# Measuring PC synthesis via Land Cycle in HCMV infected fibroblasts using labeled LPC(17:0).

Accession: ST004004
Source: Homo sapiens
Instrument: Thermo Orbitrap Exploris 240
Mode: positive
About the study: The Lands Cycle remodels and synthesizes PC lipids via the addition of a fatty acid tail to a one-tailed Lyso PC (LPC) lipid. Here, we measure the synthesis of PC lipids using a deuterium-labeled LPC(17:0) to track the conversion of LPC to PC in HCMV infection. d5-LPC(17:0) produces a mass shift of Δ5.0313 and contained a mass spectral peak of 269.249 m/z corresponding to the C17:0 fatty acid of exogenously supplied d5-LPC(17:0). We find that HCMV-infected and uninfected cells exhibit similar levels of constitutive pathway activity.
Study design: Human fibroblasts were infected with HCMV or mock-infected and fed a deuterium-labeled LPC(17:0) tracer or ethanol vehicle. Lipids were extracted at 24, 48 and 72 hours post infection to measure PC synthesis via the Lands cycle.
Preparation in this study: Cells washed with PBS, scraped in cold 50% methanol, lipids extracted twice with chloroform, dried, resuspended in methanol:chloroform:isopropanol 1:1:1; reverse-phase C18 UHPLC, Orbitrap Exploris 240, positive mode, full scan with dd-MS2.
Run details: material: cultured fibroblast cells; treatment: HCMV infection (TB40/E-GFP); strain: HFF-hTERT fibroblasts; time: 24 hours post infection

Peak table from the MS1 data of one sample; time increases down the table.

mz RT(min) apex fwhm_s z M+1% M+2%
755.487 5.83 6.3e4 3 - - -
540.535 5.83 5.9e4 19 - - -
496.413 5.83 5.6e4 5 - - -
719.629 5.83 4.7e4 17 1 65 -
999.802 5.84 8.2e4 4 1 67 -
860.065 5.84 5.9e4 3 - - -
721.801 5.85 4.8e4 5 - - -
596.509 5.87 5.5e4 4 - - -
427.173 5.88 7.6e4 77 - - -
648.460 5.88 7.4e4 6 - - -
807.550 5.88 7.0e4 11 - - -
429.240 5.89 4.1e5 7 1 28 -
464.373 5.89 4.0e5 10 1 39 -
798.587 5.89 3.8e5 5 1 60 11
490.389 5.89 3.7e5 8 1 32 -
435.322 5.89 3.6e5 6 - - -
261.148 5.89 1.8e5 6 - - -
266.284 5.89 1.5e5 12 1 24 -
537.191 5.89 1.4e5 8 - - -
1169.714 5.89 1.3e5 4 1 39 -
474.379 5.89 7.2e4 17 - - -
422.326 5.89 6.7e4 11 - - -
1191.695 5.89 6.6e4 5 1 58 -
377.196 5.89 5.7e4 30 - - -
301.141 5.89 5.2e4 8 - - -
509.504 5.89 4.8e4 4 - - -
522.428 5.89 4.8e4 16 - - -
688.784 5.89 4.6e4 4 - - -
783.574 5.91 1.9e5 4 1 54 -
476.394 5.91 1.1e5 8 - - -
814.603 5.91 1.1e5 4 1 56 -
425.323 5.91 9.5e4 6 - - -
484.275 5.91 5.0e4 32 - - -
259.190 5.92 4.7e5 4 1 20 -
401.341 5.92 3.2e5 6 1 24 -
458.420 5.92 2.6e5 5 1 37 -
430.389 5.92 2.1e5 4 1 22 -
819.558 5.92 1.0e5 5 - - -
388.342 5.92 8.8e4 5 - - -
241.180 5.92 8.4e4 3 - - -
279.093 5.92 8.2e4 76 - - -
383.331 5.92 7.9e4 5 - - -
436.343 5.92 7.8e4 20 - - -
444.404 5.92 6.5e4 3 - - -
405.300 5.92 6.0e4 21 - - -
402.358 5.92 5.3e4 7 - - -
527.320 5.92 4.7e4 17 - - -
345.336 5.93 2.4e5 4 - - -
1063.796 5.93 1.1e5 2 - - -
346.340 5.93 1.0e5 3 - - -
369.352 5.93 9.7e4 3 - - -
436.325 5.93 9.2e4 9 - - -
443.290 5.93 8.9e4 7 - - -
757.594 5.93 8.4e4 3 - - -
784.524 5.93 8.0e4 9 - - -
750.600 5.93 7.7e4 7 - - -
438.334 5.93 7.3e4 7 - - -
540.916 5.93 6.8e4 4 - - -
423.323 5.93 6.3e4 5 - - -
626.233 5.93 5.1e4 6 - - -
504.462 5.93 4.6e4 7 - - -
646.473 5.93 4.6e4 27 - - -
776.231 5.95 4.6e5 4 1 66 48
571.397 5.95 1.9e5 5 1 47 -
795.666 5.95 1.3e5 5 1 56 -
760.607 5.95 7.2e4 4 - - -
762.564 5.95 5.5e4 17 - - -
1175.701 5.96 5.4e5 4 1 76 21
1197.683 5.96 1.4e5 3 - - -
642.210 5.96 1.0e5 4 - - -
424.218 5.96 8.5e4 49 - - -
599.346 5.98 9.2e4 3 - - -
1019.770 5.99 1.5e5 3 - - -
490.316 5.99 1.3e5 17 - - -
752.515 5.99 7.4e4 3 - - -
540.426 5.99 6.5e4 3 - - -
386.272 5.99 5.8e4 15 - - -
433.250 5.99 5.7e4 16 - - -
853.707 6.00 2.9e5 4 1 40 -
884.542 6.00 2.2e5 5 1 51 -
962.676 6.00 1.8e5 5 1 51 19
967.632 6.00 1.5e5 6 1 65 28
889.497 6.00 1.1e5 7 1 56 -
546.488 6.00 9.1e4 16 - - -
409.329 6.02 1.7e5 4 - - -
369.336 6.02 8.3e4 4 - - -
465.355 6.02 7.3e4 17 - - -
911.478 6.02 5.4e4 4 - - -
393.334 6.02 4.9e4 3 - - -
323.226 6.03 1.3e5 5 - - -
383.283 6.03 1.2e5 5 - - -
459.200 6.03 1.1e5 6 - - -
329.243 6.03 1.1e5 7 - - -
254.284 6.03 1.0e5 12 - - -
527.188 6.03 9.1e4 5 - - -
402.208 6.03 5.8e4 35 - - -
439.462 6.04 4.4e5 5 1 36 -
675.676 6.04 3.6e5 4 1 60 -
975.744 6.04 1.6e5 4 1 70 -
303.305 6.04 1.5e5 5 - - -
